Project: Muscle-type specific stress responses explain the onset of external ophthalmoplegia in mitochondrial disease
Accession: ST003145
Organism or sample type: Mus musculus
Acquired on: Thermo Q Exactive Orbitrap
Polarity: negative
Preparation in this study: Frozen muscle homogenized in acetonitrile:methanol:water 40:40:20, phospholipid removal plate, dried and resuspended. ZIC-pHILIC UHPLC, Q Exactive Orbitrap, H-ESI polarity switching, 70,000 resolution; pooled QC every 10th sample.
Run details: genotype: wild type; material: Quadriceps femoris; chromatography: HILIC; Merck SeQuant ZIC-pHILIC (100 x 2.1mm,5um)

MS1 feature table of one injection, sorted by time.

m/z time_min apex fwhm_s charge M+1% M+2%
779.359 10.14 2.1e6 8 1 26 -
101.025 10.14 7.4e5 24 - - -
643.236 10.14 4.8e5 7 - - -
227.202 10.14 3.9e5 27 - - -
61.006 10.16 7.9e6 5 - - -
60.981 10.16 5.6e6 9 - - -
680.190 10.16 8.4e5 12 - - -
88.044 10.16 4.9e5 9 - - -
89.038 10.16 4.7e5 10 - - -
316.035 10.16 3.5e5 6 - - -
112.052 10.18 8.0e6 6 1 5 -
293.033 10.18 4.4e6 16 1 9 -
299.088 10.18 3.2e6 9 - - -
300.040 10.18 4.7e5 8 - - -
113.025 10.18 3.8e5 37 - - -
310.126 10.20 2.6e6 13 - - -
230.018 10.20 1.9e6 10 - - -
175.025 10.21 6.7e6 9 - - -
168.018 10.21 3.4e6 10 - - -
325.126 10.21 1.4e6 9 - - -
407.201 10.21 9.3e5 6 - - -
174.017 10.21 8.9e5 9 - - -
276.131 10.21 8.4e5 6 - - -
270.076 10.21 6.6e5 7 - - -
568.216 10.21 5.8e5 6 - - -
129.019 10.21 4.4e5 15 - - -
170.016 10.21 3.5e5 6 - - -
118.051 10.21 3.1e5 22 - - -
431.092 10.23 4.0e6 8 1 18 -
60.997 10.23 1.8e6 13 - - -
127.051 10.23 1.8e6 9 - - -
314.087 10.23 1.6e6 7 - - -
469.047 10.23 9.0e5 8 - - -
146.059 10.23 5.8e5 8 - - -
131.046 10.25 3.9e6 5 - - -
308.032 10.25 1.5e6 6 - - -
128.035 10.25 1.1e6 8 - - -
179.056 10.25 1.0e6 37 - - -
329.087 10.25 5.4e5 6 - - -
202.990 10.25 3.7e5 8 - - -
115.040 10.25 2.8e5 8 - - -
352.043 10.25 2.6e5 7 - - -
152.535 10.27 4.4e6 9 - - -
183.018 10.27 3.5e6 8 - - -
245.018 10.27 1.1e6 9 - - -
239.115 10.27 1.0e6 6 - - -
108.013 10.27 6.0e5 9 - - -
272.089 10.27 5.0e5 6 - - -
75.009 10.27 3.8e5 31 - - -
344.033 10.29 3.7e6 10 1 16 12
89.024 10.29 9.8e5 29 - - -
71.014 10.29 9.6e5 35 - - -
613.163 10.29 7.8e5 7 - - -
101.061 10.29 3.2e5 17 - - -
145.015 10.29 2.8e5 9 - - -
112.052 10.31 5.1e6 26 - - -
139.976 10.31 3.1e6 8 - - -
95.986 10.31 2.3e6 14 - - -
80.965 10.31 4.5e5 96 - - -
141.974 10.31 3.5e5 8 - - -
132.050 10.31 3.3e5 6 - - -
160.950 10.33 2.2e6 14 - - -
131.001 10.33 1.5e6 9 - - -
198.906 10.33 9.3e5 8 - - -
72.970 10.33 7.7e5 12 - - -
324.094 10.33 5.3e5 8 - - -
145.051 10.33 4.7e5 7 - - -
188.057 10.33 4.6e5 9 - - -
173.009 10.33 2.6e5 17 - - -
61.005 10.35 7.6e6 3 - - -
116.960 10.35 4.2e6 10 - - -
263.009 10.35 1.3e6 9 - - -
255.110 10.35 1.2e6 9 - - -
195.051 10.35 1.1e6 13 - - -
139.976 10.37 3.5e6 6 - - -
146.046 10.37 2.3e6 7 - - -
161.046 10.37 1.1e6 12 - - -
118.958 10.37 5.0e5 13 - - -
60.010 10.41 1.2e6 7 - - -
130.087 10.41 8.4e5 69 - - -
60.010 10.41 4.8e5 9 - - -
363.012 10.41 4.0e5 10 - - -
113.055 10.41 2.1e5 5 - - -
263.055 10.43 5.4e6 15 1 9 8
110.986 10.43 1.5e6 10 - - -
184.002 10.43 1.4e6 7 - - -
341.109 10.43 1.1e6 10 - - -
96.970 10.43 6.8e5 13 - - -
410.108 10.43 4.6e5 8 - - -
286.060 10.43 4.2e5 16 - - -
59.014 10.45 2.6e6 30 - - -
78.959 10.45 6.9e5 7 - - -
85.030 10.45 2.3e5 17 - - -
128.035 10.47 1.3e6 10 - - -
325.056 10.47 1.0e6 8 - - -
244.059 10.47 5.1e5 10 - - -
61.005 10.49 5.8e6 3 - - -
489.162 10.49 2.1e6 10 1 26 -
225.011 10.49 8.1e5 9 - - -
567.217 10.49 6.4e5 6 - - -
337.092 10.49 4.7e5 8 - - -
56.276 10.49 2.9e5 9 - - -
372.153 10.50 8.1e5 8 - - -
102.056 10.50 4.7e5 17 - - -
91.668 10.50 1.9e5 12 - - -
226.097 10.52 3.3e6 9 - - -
440.155 10.52 6.9e5 7 - - -
61.018 10.52 4.6e5 30 - - -
179.094 10.52 3.5e5 6 - - -
154.062 10.54 2.5e6 15 - - -
181.110 10.54 2.0e6 12 - - -
214.049 10.54 1.8e6 10 - - -
110.072 10.54 5.8e5 8 - - -
114.056 10.54 3.3e5 13 - - -
225.008 10.56 7.2e5 13 - - -
157.123 10.56 3.8e5 75 - - -
130.062 10.58 6.4e6 3 - - -
350.114 10.58 2.8e6 6 - - -
126.003 10.58 1.2e6 7 - - -
239.115 10.60 9.4e5 7 - - -
104.036 10.62 5.8e6 5 - - -
163.061 10.64 2.9e5 15 - - -
132.030 10.66 2.9e6 3 - - -
130.051 10.68 1.0e6 8 - - -
560.081 10.68 3.9e5 6 - - -
74.025 10.70 8.0e6 5 - - -
94.981 10.70 1.1e6 36 - - -
166.054 10.70 4.5e5 10 - - -
117.020 10.74 8.3e5 10 - - -
114.020 10.74 2.2e5 8 - - -
59.014 10.76 2.5e6 9 - - -
474.147 10.76 1.1e6 7 - - -
131.035 10.76 8.2e5 6 - - -
73.030 10.76 6.0e5 12 - - -
169.986 10.76 4.8e5 8 - - -
173.009 10.76 3.8e5 8 - - -
487.100 10.78 2.2e6 9 1 18 -
191.020 10.78 2.1e6 15 - - -
75.009 10.78 2.7e5 12 - - -
216.099 10.80 8.7e5 8 - - -
533.136 10.80 3.1e5 7 - - -
103.041 10.80 2.2e5 7 - - -
61.006 10.81 6.2e6 3 - - -
61.006 10.81 3.6e6 6 - - -
171.007 10.81 2.7e6 9 - - -
61.988 10.81 1.3e6 30 - - -
209.030 10.81 8.2e5 13 - - -
59.996 10.81 4.2e5 43 - - -
165.041 10.81 3.6e5 12 - - -
89.002 10.81 2.9e5 44 - - -
131.083 10.83 4.3e6 9 - - -
224.024 10.83 9.5e5 8 - - -
423.091 10.87 6.9e5 13 - - -
78.959 10.87 6.2e5 9 - - -
357.104 10.87 4.4e5 15 - - -
300.049 10.89 8.1e5 7 - - -
161.046 10.91 3.9e6 21 - - -
179.056 10.91 1.8e6 18 - - -
606.074 10.91 5.7e5 13 - - -
211.001 10.91 4.0e5 7 - - -
313.044 10.91 3.9e5 6 - - -
613.142 10.91 2.6e5 7 - - -
85.030 10.91 2.2e5 13 - - -
323.029 10.93 7.2e6 9 1 8 -
341.109 10.93 4.6e6 21 1 16 -
59.014 10.93 2.9e6 39 - - -
71.014 10.93 4.0e5 23 - - -
203.067 10.93 2.9e5 14 - - -
60.998 10.95 2.3e6 6 - - -
166.029 10.95 1.2e6 9 - - -
101.025 10.95 8.6e5 21 - - -
268.086 10.95 3.9e5 5 - - -
221.067 10.97 1.3e6 19 - - -
281.088 10.97 5.3e5 16 - - -
113.025 10.97 2.5e5 13 - - -
75.009 10.99 3.2e5 9 - - -
227.202 10.99 3.1e5 6 - - -
119.035 10.99 2.4e5 8 - - -
263.077 11.01 5.6e5 12 - - -
143.035 11.01 4.9e5 15 - - -
134.047 11.01 4.6e5 11 - - -
74.994 11.01 2.6e5 9 - - -
117.020 11.09 3.7e6 9 - - -
129.019 11.09 2.2e6 9 - - -
689.159 11.09 1.4e6 7 - - -
384.996 11.09 7.2e5 7 - - -
228.028 11.09 4.8e5 9 - - -
73.030 11.09 3.6e5 8 - - -
495.076 11.11 4.1e5 5 - - -
85.030 11.11 3.6e5 7 - - -
173.008 11.15 5.7e5 5 - - -
143.108 11.15 3.2e5 9 - - -
77.235 11.16 2.1e6 9 - - -
77.234 11.16 9.1e5 10 - - -
426.022 11.16 7.2e5 17 - - -
59.997 11.16 3.6e5 8 - - -
60.980 11.18 8.2e6 9 - - -
61.005 11.18 6.4e6 5 - - -
267.073 11.18 6.1e6 9 1 12 -
135.031 11.18 2.3e6 7 - - -
